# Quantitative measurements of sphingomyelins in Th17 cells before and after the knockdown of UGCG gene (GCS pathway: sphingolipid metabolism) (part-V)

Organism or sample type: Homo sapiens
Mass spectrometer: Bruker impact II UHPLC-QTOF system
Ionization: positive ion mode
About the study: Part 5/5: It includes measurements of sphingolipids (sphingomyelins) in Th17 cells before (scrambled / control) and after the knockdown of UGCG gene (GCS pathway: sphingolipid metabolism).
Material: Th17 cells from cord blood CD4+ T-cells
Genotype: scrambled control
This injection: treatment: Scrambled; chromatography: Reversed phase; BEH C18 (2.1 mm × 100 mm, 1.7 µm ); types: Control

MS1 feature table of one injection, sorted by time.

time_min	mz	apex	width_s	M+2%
5.86	705.493	8.6e2	4	-
5.86	419.312	8.2e2	18	-
5.86	877.498	4.3e3	5	28
5.86	809.512	3.5e3	4	-
5.86	849.451	2.1e3	5	68
5.86	678.538	2.0e3	5	-
5.86	823.451	2.0e3	5	82
5.86	811.495	1.4e3	4	-
5.86	901.463	1.4e3	5	-
5.86	865.386	1.4e3	4	-
5.86	753.050	1.4e3	4	-
5.86	704.433	1.3e3	5	-
5.86	502.493	1.0e3	4	-
5.86	380.333	9.8e2	15	-
5.86	832.470	9.4e2	4	-
5.86	659.480	9.1e2	6	-
5.86	903.460	8.9e2	3	-
5.86	704.001	8.8e2	5	-
5.86	893.474	8.7e2	3	-
5.86	703.973	8.5e2	3	-
5.86	685.559	7.7e2	4	-
5.87	638.265	5.3e3	4	38
5.87	762.499	4.6e3	4	18
5.87	788.515	4.1e3	5	-
5.87	824.525	4.0e3	9	-
5.87	740.042	3.5e3	4	-
5.87	932.490	3.4e3	10	-
5.87	874.548	1.8e3	11	-
5.87	904.442	1.6e3	10	-
5.87	839.424	1.4e3	4	86
5.87	875.416	1.4e3	4	-
5.87	828.458	1.3e3	8	-
5.87	918.383	1.1e3	9	-
5.87	746.024	1.1e3	2	-
5.87	948.462	1.1e3	9	-
5.87	802.437	1.1e3	4	-
5.87	778.473	1.1e3	4	-
5.87	929.509	1.1e3	4	-
5.87	751.563	9.0e2	5	-
5.87	760.457	8.9e2	4	-
5.87	699.160	8.8e2	5	-
5.87	783.510	8.3e2	3	-
5.87	896.416	8.2e2	3	-
5.87	914.486	8.1e2	9	-
5.88	729.583	5.4e3	6	-
5.88	916.518	4.9e3	10	17
5.88	774.536	2.7e3	4	-
5.88	888.471	2.5e3	9	-
5.88	768.041	2.0e3	4	-
5.88	958.497	1.5e3	13	-
5.88	920.382	1.2e3	10	56
5.88	804.486	1.2e3	9	-
5.88	828.594	1.0e3	9	-
5.89	887.556	5.4e3	4	20
5.89	909.538	4.8e3	5	20
5.89	824.534	4.2e3	8	-
5.89	590.593	3.0e3	5	-
5.89	870.400	1.9e3	10	-
5.89	892.367	1.8e3	9	-
5.89	732.800	1.1e3	3	-
5.89	837.539	7.9e2	15	-
5.89	946.413	7.8e2	9	-
5.89	799.480	7.5e2	3	-
5.90	864.456	3.7e3	5	-
5.90	894.365	2.5e3	9	-
5.90	880.432	2.3e3	4	-
5.90	580.572	2.0e3	5	-
5.90	931.519	1.2e3	4	-
5.90	684.490	1.1e3	6	-
5.90	790.597	1.1e3	8	-
5.90	869.405	1.0e3	10	-
5.90	733.279	8.4e2	3	-
5.90	314.321	8.2e2	16	-
5.90	925.511	7.8e2	4	-
5.91	683.496	1.5e3	6	-
5.91	828.094	1.2e3	10	-
5.91	806.081	1.0e3	7	-
5.91	572.432	9.4e2	21	-
5.91	793.585	1.6e3	3	-
5.92	599.512	4.1e3	4	-
5.92	637.467	3.5e3	5	24
5.92	621.494	3.4e3	4	-
5.92	621.529	1.8e3	4	-
5.92	657.565	9.4e2	4	-
5.92	553.387	7.5e2	10	-
5.93	575.499	1.7e3	8	-
5.93	788.549	1.4e3	4	42
5.93	881.504	1.3e3	7	-
5.93	728.457	1.3e3	6	-
5.93	828.487	1.0e3	3	-
5.93	428.237	8.3e2	12	-
5.93	709.490	8.0e2	7	-
5.94	549.483	2.8e3	5	-
5.94	580.409	2.4e3	5	-
5.94	734.468	1.9e3	4	-
5.94	804.524	1.9e3	4	-
5.94	564.434	1.7e3	5	-
5.94	760.483	1.6e3	7	-
5.94	492.437	1.3e3	5	-
5.94	805.580	1.3e3	8	-
